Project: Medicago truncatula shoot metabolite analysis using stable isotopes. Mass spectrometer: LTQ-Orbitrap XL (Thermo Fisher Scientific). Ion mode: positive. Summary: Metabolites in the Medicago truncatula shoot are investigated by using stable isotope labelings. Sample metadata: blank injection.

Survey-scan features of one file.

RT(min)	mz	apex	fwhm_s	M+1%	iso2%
29.48	348.238	2.6e4	61	-	-
29.48	279.180	1.5e4	34	-	-
29.48	100.510	1.1e4	66	-	-
29.48	276.217	9.9e3	10	-	-
29.52	256.146	1.0e4	179	-	-
29.52	296.207	1.0e4	42	-	-
29.56	320.207	2.5e4	81	-	-
29.56	121.034	1.0e4	27	-	-
29.60	154.990	1.9e4	490	-	-
29.60	432.278	1.1e4	69	-	-
29.60	330.191	9.9e3	247	-	-
29.60	404.247	9.4e3	159	-	-
29.85	367.269	1.1e4	25	-	-
29.85	185.154	9.4e3	62	-	-
29.89	384.296	2.4e4	30	-	-
29.89	271.173	9.7e3	265	-	-
29.93	404.228	9.0e3	22	-	-
29.93	347.226	9.0e3	40	-	-
29.97	389.251	1.9e4	30	-	-
29.97	197.117	1.2e4	591	-	-
29.97	301.165	1.1e4	22	-	-
30.01	212.165	3.6e4	10	-	-
30.01	297.168	9.6e3	44	-	-
30.01	179.107	8.9e3	47	-	-
30.10	329.196	1.2e4	52	-	-
30.14	469.314	1.3e4	403	-	-
30.18	167.107	9.7e3	74	-	-
30.47	323.147	3.2e4	54	-	-
30.47	274.159	1.9e4	1254	-	-
30.51	293.196	2.2e4	25	-	-
30.51	315.178	1.8e4	25	-	-
30.51	310.223	1.5e4	25	-	-
30.51	282.131	1.4e4	1002	-	-
30.59	256.155	1.6e4	27	-	-
30.63	393.268	9.3e3	17	-	-
30.63	121.034	9.2e3	54	-	-
30.67	239.164	1.1e4	94	-	-
30.72	200.314	1.4e4	52	-	-
30.72	125.071	1.3e4	293	-	-
30.72	409.202	1.2e4	218	-	-
30.76	104.030	1.2e4	149	-	-
30.76	576.869	1.1e4	35	-	-
30.80	309.167	9.2e3	74	-	-
30.80	210.170	8.8e3	54	-	-
30.88	300.217	1.1e4	37	-	-
30.88	124.039	9.4e3	47	-	-
30.88	287.149	9.2e3	133	-	-
30.92	271.917	1.1e4	45	-	-
31.00	493.018	2.4e4	15	-	-
31.00	404.247	1.2e4	25	-	-
31.00	432.278	9.6e3	27	-	-
31.00	139.112	9.4e3	49	-	-
31.05	237.149	9.0e3	84	-	-
31.05	444.299	8.9e3	99	-	-
31.09	174.128	3.5e4	1109	-	-
31.09	441.272	9.7e3	37	-	-
31.09	109.101	9.7e3	174	-	-
31.09	409.220	9.1e3	62	-	-
31.09	202.014	9.1e3	89	-	-
31.13	289.165	1.5e4	17	-	-
31.13	308.207	1.2e4	130	-	-
31.13	465.362	9.3e3	40	-	-
31.17	369.210	1.5e4	459	-	-
31.21	285.170	1.4e4	173	-	-
31.21	349.199	9.1e3	54	-	-
31.21	127.075	8.8e3	17	-	-
31.25	336.238	1.7e4	94	-	-
31.25	118.069	1.0e4	93	-	-
31.29	276.181	9.5e3	72	-	-
31.33	271.188	1.7e4	172	-	-
31.33	387.220	1.6e4	397	-	-
31.33	243.178	1.1e4	174	-	-
31.33	551.335	1.0e4	59	-	-
31.33	271.917	9.0e3	22	-	-
31.37	577.021	9.8e3	20	-	-
31.37	185.117	9.3e3	54	-	-
31.37	196.085	8.9e3	42	-	-
31.42	383.168	2.5e4	17	-	-
31.42	313.162	1.9e4	110	-	-
31.46	378.213	4.0e4	12	-	-
31.46	243.123	1.5e4	37	-	-
31.46	411.199	1.1e4	213	-	-
31.46	279.094	9.1e3	95	-	-
31.50	261.133	1.9e4	15	-	-
31.50	283.115	1.2e4	47	-	-
31.58	215.146	1.2e4	186	-	-
31.58	330.228	1.0e4	151	-	-
31.58	379.173	9.0e3	20	-	-
31.62	258.170	2.0e4	32	-	-
31.62	330.192	1.1e4	47	-	-
31.66	100.510	1.4e4	96	-	-
31.66	687.461	1.1e4	68	-	-
31.74	286.202	1.6e4	30	-	-
31.74	241.144	1.5e4	52	-	-
31.74	359.207	1.3e4	15	-	-
31.78	293.136	1.0e4	22	-	-
31.78	272.186	9.8e3	42	-	-
31.78	342.228	9.6e3	48	-	-
31.83	237.149	1.5e4	25	-	-
31.83	277.141	1.1e4	10	-	-
31.87	421.263	1.0e4	15	-	-
31.91	257.138	8.9e3	62	-	-
31.95	289.165	2.4e4	12	-	-
31.95	125.082	2.0e4	566	-	-
31.95	583.380	1.1e4	27	-	-
31.95	274.202	8.9e3	54	-	-
32.03	337.162	1.3e4	171	-	-
32.03	382.244	1.1e4	83	-	-
32.03	327.217	1.0e4	216	-	-
32.03	278.100	8.9e3	15	-	-
32.07	349.199	1.1e4	58	-	-
32.07	285.188	9.9e3	240	-	-
32.07	515.247	9.3e3	17	-	-
32.07	209.154	9.1e3	46	-	-
32.07	376.270	9.0e3	17	-	-
32.11	232.170	1.1e4	105	-	-
32.24	185.154	1.2e4	41	-	-
32.24	437.244	9.8e3	102	-	-
32.24	418.281	9.1e3	34	-	-
32.24	308.238	9.0e3	21	-	-
32.27	289.249	3.7e4	9	-	-
32.27	227.164	1.7e4	172	-	-
32.27	329.287	1.4e4	137	-	-
32.27	184.986	1.3e4	83	-	-
32.27	427.231	1.2e4	208	-	-
32.27	483.257	1.1e4	88	-	-
32.27	323.240	9.2e3	63	-	-
32.31	200.322	1.4e4	36	-	-
32.31	283.154	1.2e4	262	-	-
32.31	633.377	1.0e4	83	-	-
32.35	301.165	1.7e4	48	-	-
32.35	271.115	1.4e4	75	-	-
32.35	323.183	9.5e3	63	-	-
32.35	372.330	8.9e3	78	-	-
32.38	396.260	1.5e4	339	-	-
32.38	169.122	1.0e4	88	-	-
32.38	105.042	8.8e3	88	-	-
32.43	144.077	1.5e4	555	-	-
32.43	150.014	1.2e4	24	-	-
32.43	227.954	1.0e4	41	-	-
32.43	719.462	9.6e3	83	-	-
32.43	447.293	8.9e3	22	-	-
32.43	283.191	8.9e3	48	-	-
32.47	413.179	3.5e4	29	-	-
32.47	100.521	2.4e4	147	-	-
32.47	442.338	1.8e4	36	-	-
32.47	239.164	1.5e4	129	-	-
32.47	229.162	1.2e4	271	-	-
32.47	222.128	1.2e4	80	-	-
32.47	313.177	1.1e4	20	-	-
32.47	411.264	1.1e4	51	-	-
32.47	391.252	9.2e3	93	-	-
32.47	387.199	9.0e3	41	-	-
32.51	331.321	1.2e4	610	-	-
32.51	343.173	1.0e4	17	-	-
32.51	437.258	8.8e3	20	-	-
32.55	200.323	1.6e4	58	-	-
32.55	427.194	9.3e3	132	-	-
32.59	353.157	1.6e4	377	-	-
32.59	316.249	1.2e4	27	-	-
32.59	591.366	1.2e4	92	-	-
32.59	253.180	1.1e4	53	-	-
32.59	168.123	1.0e4	12	-	-
32.59	316.176	8.9e3	17	-	-
32.59	151.112	8.8e3	119	-	-
32.63	316.212	1.5e4	271	-	-
32.63	750.537	1.3e4	83	-	-
32.63	293.172	8.9e3	17	-	-
32.67	344.244	1.6e4	59	-	-
32.67	389.739	1.4e4	95	-	-
32.67	200.184	1.2e4	66	-	-
32.67	237.149	1.1e4	46	-	-
32.67	319.195	9.2e3	22	-	-
32.71	354.249	2.6e4	38	-	-
32.71	359.203	1.7e4	31	-	-
32.71	422.275	1.5e4	287	-	-
32.71	200.326	1.3e4	12	-	-
32.71	321.167	1.3e4	27	-	-
32.71	299.186	1.3e4	39	-	-
32.71	423.199	1.2e4	105	-	-
32.71	226.657	1.2e4	68	-	-
32.71	407.256	1.0e4	80	-	-
32.71	266.160	9.2e3	10	-	-
32.75	283.225	1.3e4	634	-	-
32.75	328.275	1.2e4	157	-	-
32.75	409.202	9.3e3	12	-	-
32.75	109.101	9.2e3	70	-	-
32.79	181.122	1.7e4	89	-	-
32.79	215.128	1.7e4	37	-	-
32.79	353.194	1.6e4	34	-	-
32.79	621.377	1.2e4	37	-	-
32.83	205.642	1.7e4	85	-	-
32.83	833.518	1.3e4	55	-	-
32.87	421.263	9.7e3	15	-	-
32.91	195.138	1.4e4	109	-	-
32.91	341.197	1.4e4	137	-	-
32.91	342.228	1.2e4	15	-	-
32.91	409.220	9.5e3	68	-	-
32.95	166.098	3.1e4	941	-	-
32.95	213.149	2.6e4	78	-	-
32.95	258.207	1.8e4	20	-	-
32.95	243.159	1.7e4	32	-	-
32.95	260.186	1.6e4	24	-	-
32.95	265.141	1.3e4	32	-	-
32.95	121.101	9.1e3	39	-	-
32.99	288.217	3.1e4	12	-	-
32.99	482.260	2.5e4	36	-	-
32.99	230.175	2.4e4	22	-	-
32.99	466.294	1.4e4	97	-	-
32.99	358.223	1.3e4	263	-	-
32.99	512.307	1.1e4	15	-	-
32.99	344.207	1.0e4	80	-	-
32.99	450.307	9.3e3	22	-	-
33.04	440.268	4.1e4	358	-	-
33.04	418.299	3.7e4	41	-	-
33.04	406.281	1.9e4	303	-	-
33.04	123.092	1.6e4	133	-	-
33.04	330.228	1.2e4	68	-	-
33.04	598.372	1.2e4	85	-	-
33.04	498.292	1.2e4	22	-	-
33.04	294.191	1.1e4	17	-	-
33.04	437.258	1.0e4	22	-	-
33.04	372.275	9.8e3	10	-	-
33.04	286.202	9.1e3	15	-	-
33.04	568.333	9.0e3	24	-	-
33.04	390.285	9.0e3	24	-	-
33.08	458.279	3.2e4	434	-	-
33.08	422.257	2.1e4	213	-	-
33.08	850.545	1.2e4	56	-	-
33.08	833.242	9.6e3	87	-	-
33.12	420.315	2.3e4	46	-	-
33.12	427.292	1.1e4	78	-	-
33.16	508.276	1.1e4	36	-	-
33.16	157.122	9.9e3	39	-	-
33.16	283.154	9.5e3	12	-	-
33.20	434.294	1.3e4	46	-	-
33.20	762.505	9.1e3	27	-	-
33.24	392.265	4.0e4	61	32	-
33.24	411.218	2.9e4	27	-	-
33.24	364.197	1.1e4	82	-	-
33.28	353.215	2.6e4	22	-	-
33.28	487.216	1.1e4	70	-	-
33.28	365.237	1.1e4	27	-	-
33.28	283.225	1.0e4	29	-	-
33.32	328.249	1.1e4	87	-	-
33.32	109.101	1.1e4	24	-	-
33.32	251.128	1.1e4	22	-	-
33.32	382.248	9.3e3	15	-	-
33.32	447.332	8.8e3	44	-	-
33.36	466.301	1.4e4	255	-	-
33.36	139.112	1.0e4	63	-	-
33.40	184.986	4.1e4	22	-	-
33.40	119.014	4.1e4	12	-	-
33.40	378.249	4.0e4	312	-	-
33.40	112.018	3.8e4	14	-	-
33.40	390.249	3.2e4	186	-	-
33.40	138.066	2.7e4	12	-	-
33.40	195.994	2.4e4	14	-	-
33.40	368.265	2.1e4	17	-	-
33.40	374.254	2.0e4	238	-	-
33.40	214.180	1.9e4	19	-	-
33.40	358.295	1.5e4	36	-	-
33.40	373.220	1.5e4	19	-	-
33.40	244.191	1.5e4	29	-	-
33.40	432.296	1.3e4	32	-	-
33.40	460.291	1.3e4	32	-	-
33.40	261.149	1.1e4	53	-	-
33.40	419.316	1.0e4	27	-	-
33.40	504.317	9.7e3	17	-	-
33.44	171.006	1.0e4	15	-	-
33.44	284.295	1.0e4	19	-	-
33.44	409.202	1.0e4	24	-	-
33.44	118.069	9.7e3	19	-	-
33.48	367.173	3.5e4	122	-	-
33.56	351.221	1.8e4	39	-	-
33.56	390.285	8.9e3	15	-	-
33.60	366.249	1.3e4	58	-	-
33.64	191.164	1.3e4	10	-	-
33.68	388.270	1.8e4	347	-	-
33.68	272.151	1.5e4	232	-	-
33.68	283.154	9.6e3	31	-	-
33.68	301.165	9.5e3	39	-	-
33.68	232.170	8.9e3	22	-	-
33.72	718.530	1.0e4	22	-	-
33.72	536.307	9.2e3	61	-	-
33.76	338.218	9.2e3	34	-	-
33.80	424.255	3.4e4	85	-	-
33.80	329.196	1.3e4	130	-	-
33.80	217.105	1.1e4	43	-	-
33.80	265.216	1.0e4	107	-	-
33.84	309.167	1.5e4	89	-	-
33.84	343.212	1.5e4	115	-	-
33.84	263.186	1.2e4	17	-	-
33.84	409.220	9.8e3	65	-	-
33.84	337.162	9.6e3	36	-	-
33.84	595.361	9.2e3	19	-	-
33.84	274.165	8.9e3	29	-	-
33.84	814.560	8.9e3	24	-	-
33.88	396.223	3.8e4	63	20	-
33.88	304.212	2.3e4	31	-	-
33.88	498.292	1.7e4	26	-	-
33.88	200.326	1.4e4	48	-	-
33.88	267.159	1.4e4	235	-	-
33.88	169.123	1.3e4	46	-	-
33.88	452.286	1.1e4	19	-	-
33.92	475.216	2.1e4	50	-	-
33.92	332.244	1.8e4	53	-	-
33.92	568.334	1.1e4	34	-	-
33.96	470.260	2.1e4	48	-	-
33.96	139.112	1.1e4	41	-	-
33.96	330.228	1.0e4	34	-	-
33.96	151.112	9.5e3	31	-	-
34.00	139.018	1.5e4	218	-	-
34.00	300.181	1.4e4	22	-	-
34.00	382.243	9.1e3	26	-	-
34.04	230.248	3.0e4	10	-	-
34.04	544.297	9.2e3	24	-	-
34.04	359.207	9.1e3	29	-	-
34.08	360.239	3.3e4	494	-	-
34.08	141.091	2.1e4	772	-	-
34.08	316.249	1.8e4	48	-	-
34.08	419.316	1.1e4	24	-	-
34.08	267.121	9.4e3	36	-	-
34.12	365.194	2.3e4	311	-	-
34.12	325.202	1.9e4	211	-	-
34.12	381.232	1.4e4	67	-	-
34.12	255.196	1.3e4	62	-	-
34.12	431.256	1.1e4	86	-	-
34.12	313.201	8.9e3	17	-	-
34.16	226.657	1.7e4	63	-	-
34.16	439.194	1.3e4	173	-	-
34.16	490.302	1.1e4	41	-	-
34.16	636.388	1.0e4	36	-	-
34.16	414.757	9.7e3	29	-	-
34.20	345.191	1.5e4	98	-	-
34.20	225.185	1.1e4	33	-	-
34.20	283.191	1.1e4	81	-	-
34.20	545.258	1.0e4	17	-	-
34.20	329.233	9.4e3	26	-	-
34.20	468.281	9.4e3	45	-	-
34.24	528.302	1.5e4	67	-	-
34.24	388.234	1.5e4	312	-	-
34.24	200.330	1.4e4	50	-	-
34.24	265.178	1.3e4	12	-	-
34.24	513.231	1.1e4	14	-	-
34.24	311.186	9.3e3	53	-	-
34.28	214.647	1.4e4	24	-	-
34.28	379.173	1.3e4	79	-	-
34.32	325.162	1.7e4	189	-	-
34.32	257.193	1.2e4	58	-	-
34.32	184.986	1.0e4	14	-	-
34.36	271.191	3.0e4	38	-	-
34.36	478.265	1.2e4	116	-	-
34.36	323.183	1.1e4	52	-	-
34.40	454.265	2.9e4	304	-	-
34.40	482.297	2.2e4	130	-	-
34.40	444.300	1.3e4	193	-	-
34.40	357.152	9.8e3	12	-	-
34.44	336.202	3.4e4	47	-	-
34.44	253.180	1.3e4	67	-	-
34.44	344.207	1.0e4	19	-	-
34.44	188.622	9.6e3	50	-	-
34.44	185.116	9.5e3	88	-	-
34.44	603.299	8.8e3	9	-	-
34.48	258.207	2.2e4	17	-	-
34.48	227.954	9.0e3	9	-	-
34.52	466.294	1.5e4	137	-	-
34.52	287.141	1.4e4	14	-	-
34.52	419.316	9.3e3	38	-	-
34.52	179.107	9.2e3	14	-	-
34.56	386.187	1.7e4	76	-	-
34.56	473.236	1.4e4	100	-	-
34.56	409.263	1.3e4	57	-	-
34.56	417.210	1.3e4	31	-	-
34.56	566.318	1.3e4	36	-	-
34.56	496.312	1.2e4	31	-	-
34.56	762.593	1.1e4	26	-	-
34.56	545.258	9.3e3	17	-	-
34.60	197.154	1.1e4	21	-	-
34.60	414.757	8.9e3	17	-	-
34.64	336.239	9.6e3	28	-	-
34.68	361.163	3.0e4	14	-	-
34.68	293.173	2.9e4	19	-	-
34.68	598.373	8.8e3	17	-	-
34.72	288.217	1.8e4	59	-	-
34.72	197.117	1.7e4	103	-	-
34.72	115.075	1.6e4	101	-	-
34.72	257.193	1.0e4	35	-	-
34.72	818.592	1.0e4	19	-	-
34.76	366.249	1.6e4	50	-	-
34.76	109.101	1.4e4	137	-	-
34.76	337.274	1.4e4	62	-	-
34.76	403.233	1.3e4	59	-	-
34.76	555.278	1.1e4	55	-	-
34.76	910.531	9.4e3	24	-	-
34.80	351.178	2.0e4	354	-	-
34.80	195.994	9.1e3	17	-	-
34.80	1221.992	9.1e3	14	-	-
34.80	595.361	9.0e3	19	-	-
34.80	284.295	8.9e3	24	-	-
